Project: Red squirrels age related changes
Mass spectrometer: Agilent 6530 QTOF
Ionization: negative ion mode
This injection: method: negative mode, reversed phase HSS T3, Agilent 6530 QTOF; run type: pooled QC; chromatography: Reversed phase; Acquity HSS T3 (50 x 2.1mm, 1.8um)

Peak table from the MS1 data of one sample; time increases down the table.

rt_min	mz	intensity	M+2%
16.51	523.218	4.1e3	-
16.52	535.255	2.0e3	-
16.52	513.188	1.8e3	-
16.52	207.934	1.4e3	-
16.53	187.133	5.9e3	-
16.56	415.197	2.4e3	-
16.58	275.166	3.0e3	-
16.59	331.179	1.3e3	-
16.61	530.280	3.5e3	-
16.61	207.930	1.5e3	-
16.62	427.197	3.4e3	15
16.62	248.961	1.4e3	-
16.63	514.285	3.0e3	14
16.63	431.173	1.6e3	-
16.64	205.839	5.4e3	-
16.64	215.869	2.5e3	-
16.64	413.217	1.4e3	-
16.67	509.260	2.0e3	-
16.68	415.197	4.3e3	-
16.70	242.946	1.6e3	-
16.71	321.168	2.1e3	-
16.71	646.324	2.1e3	-
16.71	207.933	1.4e3	-
16.72	229.144	4.0e3	-
16.75	239.129	7.1e3	-
16.75	495.259	2.2e3	-
16.76	399.231	1.8e3	-
16.78	242.946	1.7e3	-
16.80	231.160	1.4e3	-
16.83	164.927	2.0e3	-
16.83	637.359	4.9e3	14
16.84	547.219	2.1e3	-
16.84	345.228	1.6e3	-
16.86	242.943	1.7e3	-
16.87	509.269	1.9e3	-
16.88	267.848	1.4e3	-
16.88	255.160	8.2e3	-
16.88	256.161	1.4e3	-
16.89	493.245	3.1e3	-
16.89	333.207	2.4e3	-
16.89	507.226	1.9e3	-
16.90	257.175	2.4e3	-
16.92	455.229	5.1e3	-
16.93	509.259	3.5e3	-
16.93	653.354	1.3e3	-
16.93	514.283	1.3e3	-
16.95	134.865	1.8e3	-
16.95	207.933	1.3e3	-
16.97	217.865	1.6e3	-
16.98	110.977	1.4e3	-
17.00	411.164	7.1e3	-
17.00	379.154	2.4e3	-
17.00	687.358	1.7e3	-
17.00	473.134	1.4e3	-
17.00	479.153	1.3e3	-
17.01	255.822	3.7e3	-
17.01	401.138	3.0e3	39
17.02	271.835	1.7e3	-
17.03	511.259	2.6e3	-
17.03	231.160	1.6e3	-
17.03	259.816	1.4e3	-
17.04	509.272	3.3e3	-
17.04	329.176	2.8e3	24
17.04	233.862	1.5e3	-
17.04	429.208	1.3e3	-
17.05	347.172	2.0e3	-
17.05	530.279	1.8e3	-
17.07	637.358	1.4e3	-
17.08	335.223	1.8e3	-
17.08	327.218	1.3e3	-
17.09	407.280	1.8e3	-
17.10	498.288	2.8e3	-
17.11	207.836	4.8e3	-
17.11	413.218	2.8e3	-
17.11	405.212	1.6e3	-
17.12	285.207	7.8e3	-
17.12	495.260	2.5e3	-
17.12	239.128	2.4e3	-
17.13	207.930	1.3e3	-
17.13	339.216	1.3e3	-
17.13	253.107	1.3e3	-
17.14	493.244	3.3e3	-
17.14	201.149	2.8e3	-
17.16	507.226	1.6e3	-
17.17	345.206	1.7e3	-
17.18	333.207	2.6e3	-
17.18	330.237	1.6e3	-
17.19	402.250	2.0e3	-
17.23	215.164	2.3e3	-
17.24	323.184	4.9e3	-
17.24	228.160	1.5e3	-
17.24	426.069	1.4e3	-
17.25	496.271	1.3e3	-
17.27	207.930	1.4e3	-
17.27	221.842	1.3e3	-
17.28	515.287	1.3e3	-
17.30	319.176	8.8e3	-
17.30	651.336	1.3e3	-
17.31	514.281	4.2e3	-
17.31	331.192	1.9e3	-
17.31	209.834	1.8e3	-
17.31	217.865	1.5e3	-
17.32	512.269	9.6e3	-
17.32	511.261	1.5e3	-
17.33	477.249	2.4e3	-
17.33	207.934	1.5e3	-
17.34	213.149	2.5e3	-
17.36	255.079	2.0e3	-
17.37	347.186	1.8e3	-
17.38	365.169	2.0e3	-
17.40	495.260	1.9e3	-
17.41	174.956	7.8e3	-
17.41	497.276	2.2e3	-
17.42	349.202	1.4e3	-
17.42	221.843	1.4e3	-
17.43	298.184	3.3e3	-
17.43	269.839	2.0e3	-
17.43	242.947	1.7e3	-
17.44	359.171	5.3e3	-
17.44	177.163	1.4e3	-
17.45	163.897	1.9e3	-
17.45	175.020	1.6e3	-
17.46	644.307	2.5e3	-
17.48	309.170	9.3e3	-
17.48	134.892	2.2e3	-
17.48	311.999	1.3e3	-
17.49	317.092	1.8e3	-
17.49	270.056	1.3e3	-
17.49	397.254	1.3e3	-
17.50	255.121	9.3e3	-
17.50	245.092	4.5e3	33
17.50	523.255	2.2e3	-
17.50	223.111	2.1e3	-
17.50	141.128	1.8e3	-
17.50	323.111	1.7e3	-
17.50	413.217	1.4e3	-
17.51	223.108	1.7e3	-
17.51	375.274	1.4e3	-
17.52	285.206	1.3e3	-
17.53	242.949	1.3e3	-
17.54	653.288	1.5e3	-
17.54	391.232	1.4e3	-
17.56	333.207	2.0e3	-
17.57	415.232	1.7e3	-
17.58	361.165	1.5e3	-
17.59	388.270	4.2e3	-
17.59	132.869	1.3e3	-
17.63	355.210	3.8e3	-
17.63	323.198	2.7e3	-
17.63	412.088	1.6e3	-
17.63	279.867	1.5e3	-
17.64	345.182	1.5e3	-
17.65	242.946	1.8e3	-
17.65	233.862	1.6e3	-
17.67	248.960	1.5e3	-
17.68	469.227	2.6e3	14
17.68	533.241	2.3e3	-
17.68	125.873	1.4e3	-
17.69	463.233	2.1e3	-
17.70	498.289	2.1e3	-
17.71	525.270	3.5e3	-
17.71	146.936	1.3e3	-
17.72	511.257	4.9e3	-
17.72	201.889	1.5e3	-
17.73	207.933	1.3e3	-
17.73	495.260	9.6e3	12
17.73	229.144	1.8e3	-
17.77	134.890	2.1e3	-
17.78	309.171	3.4e3	-
17.78	249.152	1.7e3	-
17.78	491.229	1.7e3	-
17.80	249.149	2.2e3	-
17.81	563.249	1.5e3	-
17.82	331.192	1.6e3	-
17.83	514.285	2.2e3	-
17.83	243.159	2.1e3	-
17.83	351.217	1.9e3	-
17.83	293.176	5.0e3	-
17.84	525.271	9.0e3	16
17.84	242.948	2.0e3	-
17.84	493.250	1.8e3	-
17.85	333.207	1.8e3	-
17.85	335.221	1.4e3	-
17.86	491.301	5.5e3	-
17.89	653.353	2.4e3	19
17.90	102.956	2.1e3	-
17.90	329.233	1.8e3	-
17.91	495.261	4.2e3	-
17.94	559.220	5.5e3	13
17.95	511.259	1.8e3	-
17.96	233.121	2.7e3	-
17.97	134.888	2.0e3	-
17.97	403.249	1.9e3	-
17.97	342.211	1.3e3	-
18.00	627.375	2.7e3	-
18.00	178.977	2.0e3	-
18.01	551.322	9.2e3	9
18.03	527.287	7.4e3	10
18.03	541.334	6.3e3	-
18.03	531.310	1.7e3	-
18.05	513.271	2.1e3	-
18.11	673.307	4.5e3	-
18.12	134.865	1.5e3	-
18.13	327.217	2.5e3	-
18.13	564.337	2.1e3	-
18.14	243.160	5.9e3	-
18.14	259.191	2.7e3	-
18.14	242.946	1.8e3	-
18.15	257.175	3.9e3	-
18.16	344.153	1.9e3	-
18.17	496.274	2.9e3	-
18.18	329.233	1.6e3	-
18.19	309.172	1.4e3	-
18.21	201.149	1.4e3	-
18.22	511.286	1.4e3	-
18.23	233.121	2.7e3	-
18.23	495.259	1.4e3	-
18.25	331.192	3.7e3	-
18.27	134.893	2.4e3	-
18.27	491.229	1.3e3	-
18.29	339.103	4.6e3	-
18.30	213.150	7.5e3	-
18.30	285.126	3.6e3	-
18.30	333.206	2.9e3	-
18.32	498.289	7.2e3	-
18.34	637.359	2.1e3	-
18.34	511.258	1.6e3	-
18.34	253.181	1.3e3	-
18.35	499.293	2.3e3	-
18.35	651.340	1.8e3	-
18.35	253.178	1.3e3	-
18.37	541.339	3.1e3	-
18.39	671.292	5.2e3	-
18.39	325.202	2.4e3	-
18.40	242.948	1.9e3	-
18.41	509.274	1.8e3	-
18.41	682.151	1.6e3	-
18.42	672.295	2.1e3	-
18.42	650.141	1.7e3	44
18.44	344.655	1.4e3	-
18.44	285.206	2.4e3	-
18.45	207.932	1.4e3	-
18.47	265.855	1.4e3	-
18.48	205.840	4.2e3	-
18.49	690.316	5.8e3	-
18.49	125.873	1.4e3	-
18.49	345.190	2.1e3	-
18.49	235.858	1.5e3	-
18.50	477.249	5.8e3	-
18.50	361.189	2.5e3	-
18.51	627.373	2.2e3	-
18.51	279.867	1.6e3	-
18.52	267.116	1.5e3	-
18.52	134.865	1.5e3	-
18.52	267.849	1.3e3	-
18.54	691.320	2.2e3	-
18.54	650.260	3.6e3	-
18.54	402.286	3.0e3	-
18.54	640.229	1.7e3	-
18.55	561.232	4.9e3	12
18.55	333.205	2.8e3	-
18.55	645.237	1.5e3	-
18.56	491.228	3.6e3	-
18.56	300.200	3.1e3	-
18.57	574.242	2.6e3	-
18.58	950.493	1.7e3	38
18.58	614.210	1.4e3	-
18.59	572.242	6.0e3	-
18.59	972.476	5.8e3	24
18.59	493.163	3.8e3	42
18.59	535.128	3.0e3	30
18.59	459.202	2.7e3	-
18.59	644.242	2.6e3	-
18.59	893.394	2.1e3	-
18.59	162.839	4.0e3	-
18.59	571.176	2.2e3	-
18.59	413.216	1.6e3	-
18.60	409.186	2.8e3	-
18.60	164.835	1.5e3	-
18.60	565.160	1.5e3	-
18.60	229.181	1.5e3	-
18.61	267.113	2.7e3	-
18.62	255.822	3.1e3	-
18.62	573.246	2.0e3	-
18.63	257.819	3.0e3	-
18.63	219.847	2.0e3	-
18.64	637.360	1.9e3	-
18.64	201.889	2.1e3	-
18.64	265.852	2.1e3	-
18.64	221.843	1.5e3	-
18.64	242.952	1.4e3	-
18.65	215.869	2.8e3	-
18.66	203.885	1.4e3	-
18.67	651.334	4.2e3	14
18.67	233.862	2.1e3	-
18.68	215.165	9.2e3	-
18.68	279.866	1.6e3	-
18.69	209.834	1.4e3	-
18.70	217.865	1.8e3	-
18.71	271.835	1.7e3	-
18.71	242.948	1.6e3	-
18.74	493.244	1.4e3	-
18.74	269.838	1.8e3	-
18.74	419.229	1.5e3	-
18.76	541.338	2.7e3	-
18.76	475.285	2.6e3	-
18.76	265.851	1.6e3	-
18.76	401.180	1.3e3	-
18.77	255.822	2.7e3	-
18.77	345.191	2.7e3	-
18.77	468.275	2.1e3	-
18.79	321.077	5.1e3	-
18.79	695.291	1.7e3	-
18.82	513.270	1.9e3	-
18.83	497.275	5.9e3	21
18.84	119.908	1.9e3	-
18.84	219.847	1.7e3	-
18.85	327.217	3.0e3	-
18.85	267.847	1.3e3	-
18.86	207.836	3.9e3	-
18.86	351.217	1.5e3	-
18.87	475.286	2.1e3	-
18.87	411.203	2.1e3	-
18.88	163.897	2.4e3	-
18.88	333.204	2.1e3	-
18.89	627.373	3.7e3	-
18.93	136.892	1.4e3	-
18.94	213.150	2.0e3	-
18.94	635.343	1.5e3	-
18.95	242.945	1.8e3	-
18.95	257.174	1.4e3	-
18.98	331.249	3.0e3	-
18.99	265.853	1.4e3	-
18.99	646.341	1.4e3	-
19.00	255.160	5.8e3	-
19.00	211.170	3.3e3	-
19.01	329.233	4.9e3	-
19.01	134.890	2.7e3	-
19.01	102.956	2.3e3	-
19.01	190.928	1.8e3	-
19.03	266.103	2.5e3	-
19.03	475.284	1.8e3	-
19.06	639.373	2.1e3	-
19.07	351.252	2.2e3	-
19.08	531.309	4.8e3	40
19.08	515.230	3.2e3	-
19.08	609.344	1.3e3	-
19.09	627.286	1.4e3	-
19.09	413.218	7.7e3	7
19.09	241.180	1.7e3	-
19.09	333.206	1.4e3	-
19.10	331.246	1.4e3	-
19.14	288.619	1.3e3	-
19.15	628.309	1.4e3	-
19.15	495.262	1.4e3	-
19.15	221.843	1.3e3	-
19.16	219.848	1.6e3	-
19.18	242.949	1.9e3	-
19.18	509.275	1.9e3	-
19.18	233.861	1.7e3	-
19.19	395.208	4.6e3	9
19.20	452.301	1.3e3	-
19.21	610.267	2.8e3	-
19.21	134.864	1.5e3	-
19.21	269.842	1.3e3	-
19.22	387.287	2.2e3	-
19.24	333.206	1.4e3	-
19.25	657.314	3.9e3	12
19.26	134.892	2.8e3	-
19.26	493.246	2.8e3	-
19.28	329.234	7.6e3	8
19.29	435.203	2.3e3	-
19.29	239.068	3.1e3	-
19.29	439.195	1.8e3	-
19.32	315.199	1.5e3	-
19.33	527.285	1.4e3	-
19.34	145.086	1.3e3	-
19.35	219.846	1.3e3	-
19.36	335.221	1.6e3	-
19.36	445.245	1.4e3	-
19.37	257.175	5.7e3	-
19.39	471.243	3.4e3	-
19.39	484.289	2.3e3	-
19.39	219.849	1.3e3	-
19.40	452.278	2.6e3	35
19.41	541.165	1.3e3	77
19.42	854.527	1.8e3	-
19.43	473.196	9.6e3	40
19.43	875.444	7.1e3	-
19.43	399.202	5.4e3	-
19.43	495.179	4.4e3	36
19.43	897.426	2.0e3	-
19.43	567.176	1.6e3	-
19.44	537.145	3.1e3	22
19.44	573.193	2.6e3	-
19.44	241.180	1.5e3	-
19.44	438.404	1.5e3	-
19.45	551.322	3.1e3	12
19.46	409.166	1.7e3	-
19.46	383.185	1.3e3	-
